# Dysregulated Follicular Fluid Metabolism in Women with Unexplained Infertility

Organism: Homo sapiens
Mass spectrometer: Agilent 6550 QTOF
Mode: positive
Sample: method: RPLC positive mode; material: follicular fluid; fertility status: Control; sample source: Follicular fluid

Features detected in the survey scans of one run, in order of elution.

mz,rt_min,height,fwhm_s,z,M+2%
422.3210,8.39,1.1e4,28,-,-
608.8389,8.39,1.0e4,12,-,-
606.8636,8.39,9.5e3,12,-,-
540.3524,8.39,9.0e3,23,-,-
540.2997,8.39,8.9e3,16,-,-
604.3245,8.39,8.9e3,23,-,-
488.3050,8.39,8.9e3,28,-,-
344.3104,8.39,7.8e3,38,-,-
385.2845,8.39,6.9e3,19,-,-
355.2772,8.39,6.6e3,32,-,-
476.3057,8.39,6.0e3,35,-,-
448.2885,8.39,5.3e3,13,-,-
522.2506,8.39,5.2e3,13,-,-
251.1739,8.39,5.1e3,38,-,-
584.2519,8.39,5.0e3,29,-,-
466.3477,8.39,4.8e3,18,-,-
266.6355,8.39,4.7e3,19,-,-
564.2985,8.39,4.6e3,25,-,-
372.2128,8.39,4.3e3,32,-,-
441.2541,8.39,4.0e3,22,-,-
449.2830,8.39,4.0e3,18,-,-
586.4101,8.39,3.9e3,18,-,-
419.2695,8.39,3.5e3,13,-,-
237.2171,8.39,3.5e3,15,-,-
457.3586,8.39,3.5e3,19,-,-
444.3573,8.39,3.4e3,22,-,-
454.3688,8.39,3.3e3,18,-,-
412.3328,8.39,3.2e3,26,-,-
348.2847,8.39,3.1e3,18,-,-
361.2688,8.44,1.4e4,25,1,-
600.2713,8.44,1.1e4,18,-,-
281.2433,8.44,9.6e3,28,-,-
624.3644,8.44,9.4e3,22,1,-
648.3856,8.44,7.4e3,22,-,-
630.8516,8.44,7.3e3,12,-,-
533.3598,8.44,6.9e3,25,1,-
574.3503,8.44,6.3e3,18,-,-
408.3621,8.44,6.1e3,22,-,-
363.3016,8.44,6.0e3,28,-,-
488.3506,8.44,5.8e3,22,-,-
323.2502,8.44,5.4e3,38,-,-
191.1032,8.44,5.1e3,22,-,-
511.3778,8.44,5.0e3,22,-,-
476.2698,8.44,5.0e3,28,-,-
652.3610,8.44,4.6e3,45,-,-
449.1422,8.44,4.6e3,22,-,-
596.3339,8.44,4.5e3,18,-,-
601.2827,8.44,4.4e3,12,-,-
602.2720,8.44,4.2e3,13,-,-
443.3790,8.44,3.7e3,22,-,-
344.2160,8.44,3.6e3,18,-,-
530.3064,8.44,3.3e3,44,-,-
628.3746,8.49,1.5e4,15,2,-
987.6278,8.49,1.3e4,18,1,-
618.3401,8.49,9.8e3,22,1,-
527.2554,8.49,7.2e3,18,-,-
720.4063,8.49,6.8e3,20,-,-
594.2561,8.49,6.5e3,18,-,-
324.2846,8.49,5.5e3,18,-,-
642.3855,8.49,4.9e3,16,-,-
354.3308,8.49,4.4e3,18,-,-
692.3766,8.49,4.4e3,20,-,-
623.2964,8.49,3.6e3,16,-,-
576.2725,8.49,3.6e3,16,-,-
441.2206,8.49,3.6e3,20,-,-
525.1736,8.49,2.9e3,13,-,-
997.6118,8.55,1.5e4,20,1,-
483.2427,8.55,1.1e4,25,-,-
650.3875,8.55,1.1e4,16,2,-
564.3446,8.55,6.5e3,32,-,-
577.3865,8.55,5.1e3,22,-,-
487.3177,8.55,4.9e3,22,-,-
995.5946,8.55,4.1e3,16,1,-
510.3916,8.55,3.8e3,19,-,-
551.8074,8.55,3.3e3,20,-,-
296.2905,8.55,3.0e3,13,-,-
531.8195,8.55,2.4e3,16,-,-
526.3177,8.59,1.1e4,22,-,-
798.9695,8.59,8.6e3,19,2,-
973.6128,8.59,8.2e3,23,1,-
227.1968,8.59,6.5e3,48,-,-
291.6429,8.59,5.0e3,23,-,-
576.4007,8.59,4.6e3,28,-,-
963.6286,8.59,4.6e3,25,-,-
653.3655,8.59,3.7e3,16,-,-
810.9684,8.59,3.5e3,12,-,-
374.3564,8.59,3.1e3,22,-,-
778.9796,8.59,3.0e3,28,1,-
616.4539,8.65,1.4e4,28,1,-
526.3875,8.65,1.2e4,32,1,-
786.9697,8.65,1.0e4,25,2,-
590.3127,8.65,6.1e3,57,-,-
487.3536,8.65,5.1e3,40,-,-
466.4027,8.65,4.0e3,43,-,-
242.2801,8.65,4.0e3,54,-,-
621.4161,8.65,2.4e3,12,-,-
794.9565,8.65,2.0e3,14,-,-
672.4001,8.71,6.0e3,17,-,-
554.4175,8.71,4.0e3,25,-,-
530.4015,8.71,3.9e3,35,-,-
706.3917,8.71,3.9e3,25,-,-
124.9979,8.71,3.7e3,60,-,-
949.6129,8.71,3.7e3,26,1,-
638.3815,8.71,3.7e3,40,-,-
473.3374,8.71,3.4e3,35,-,-
780.4818,8.71,2.9e3,14,-,-
662.4029,8.71,2.4e3,17,-,-
732.4057,8.71,2.0e3,22,-,-
782.9576,8.71,1.8e3,19,-,-
304.2951,8.76,1.3e4,41,1,-
774.9693,8.76,1.2e4,34,2,-
660.4796,8.76,6.7e3,28,1,-
337.2292,8.76,5.6e3,82,-,-
734.4217,8.76,5.4e3,34,1,-
575.3689,8.76,4.3e3,22,-,-
448.3359,8.76,3.7e3,28,-,-
360.3042,8.76,3.6e3,67,-,-
438.3711,8.76,3.0e3,43,-,-
517.3642,8.76,2.3e3,40,-,-
570.4131,8.83,1.6e4,26,1,-
620.4268,8.83,5.1e3,28,-,-
704.5041,8.83,3.5e3,30,-,-
919.6629,8.83,3.2e3,23,1,-
766.9801,8.83,2.0e3,28,2,-
289.1751,8.83,2.0e3,30,-,-
267.6434,8.91,1.6e4,53,2,-
614.4396,8.91,1.4e4,26,1,-
356.3468,8.91,1.4e4,50,1,-
556.4330,8.91,7.8e3,60,1,-
507.3188,8.91,6.2e3,57,-,-
664.4517,8.91,4.1e3,28,1,-
574.4252,8.91,3.4e3,34,-,-
619.3949,8.91,3.1e3,30,-,-
288.6753,8.91,2.6e3,42,-,-
599.4361,8.91,2.5e3,38,-,-
561.3898,8.91,2.2e3,16,-,-
241.1762,8.91,1.9e3,38,-,-
590.4181,8.97,1.5e4,27,1,-
762.9698,8.97,1.5e4,35,2,-
269.2220,8.97,1.1e4,44,1,-
296.6637,8.97,7.7e3,53,2,-
600.4589,8.97,7.4e3,50,1,-
895.6623,8.97,4.1e3,26,1,-
618.4502,8.97,3.4e3,30,-,-
708.4790,8.97,3.3e3,27,-,-
595.3729,8.97,2.7e3,30,-,-
754.9805,8.97,2.5e3,30,2,-
770.9562,8.97,2.3e3,26,-,-
613.4098,8.97,2.0e3,30,-,-
748.5301,8.97,2.0e3,21,-,-
516.8105,8.97,1.7e3,30,-,-
658.4654,9.03,1.1e4,32,1,-
171.1349,9.03,3.4e3,35,-,-
662.4744,9.03,3.2e3,23,-,-
788.4773,9.03,3.0e3,42,-,-
746.4223,9.03,2.9e3,30,-,-
425.2804,9.03,2.6e3,26,-,-
663.4205,9.03,2.3e3,30,-,-
718.3919,9.03,2.2e3,19,-,-
284.3256,9.03,2.2e3,37,-,-
420.3257,9.03,1.6e3,27,-,-
526.4224,9.12,1.0e4,38,1,-
702.4909,9.12,7.9e3,31,1,-
639.3975,9.12,3.6e3,23,1,-
921.6775,9.12,3.6e3,23,1,-
507.8196,9.12,3.4e3,37,-,-
438.2923,9.12,3.3e3,37,-,-
767.9828,9.12,2.3e3,37,-,-
752.5045,9.12,2.3e3,19,-,-
775.9760,9.15,9.9e3,44,2,-
650.3811,9.15,7.5e3,25,1,-
644.4851,9.15,6.2e3,36,1,-
540.3377,9.15,5.3e3,40,-,-
622.3505,9.15,4.2e3,28,-,-
258.1064,9.15,3.0e3,44,-,-
407.7613,9.15,2.9e3,19,-,-
706.4992,9.15,2.8e3,22,-,-
570.4481,9.22,1.2e4,34,1,-
999.6479,9.22,1.2e4,43,-,-
505.2605,9.22,5.8e3,28,-,-
806.4435,9.22,5.8e3,21,1,-
746.5173,9.22,4.9e3,21,-,-
834.4740,9.22,4.8e3,35,1,-
688.5105,9.22,4.0e3,31,-,-
998.6455,9.22,3.2e3,30,-,-
683.4245,9.22,3.0e3,22,-,-
486.2822,9.22,2.9e3,21,-,-
796.5300,9.22,2.0e3,13,-,-
283.2740,9.29,1.1e4,28,-,-
280.6508,9.29,8.9e3,31,-,-
485.2702,9.29,8.3e3,31,-,-
738.4338,9.29,5.9e3,38,1,-
282.2177,9.29,5.7e3,38,-,-
710.4013,9.29,4.2e3,22,-,-
788.9836,9.29,3.9e3,25,2,-
507.2624,9.29,3.8e3,25,-,-
554.3421,9.29,3.4e3,22,-,-
750.5241,9.29,2.4e3,16,-,-
768.9874,9.29,2.0e3,13,-,-
820.4570,9.29,1.9e3,22,-,-
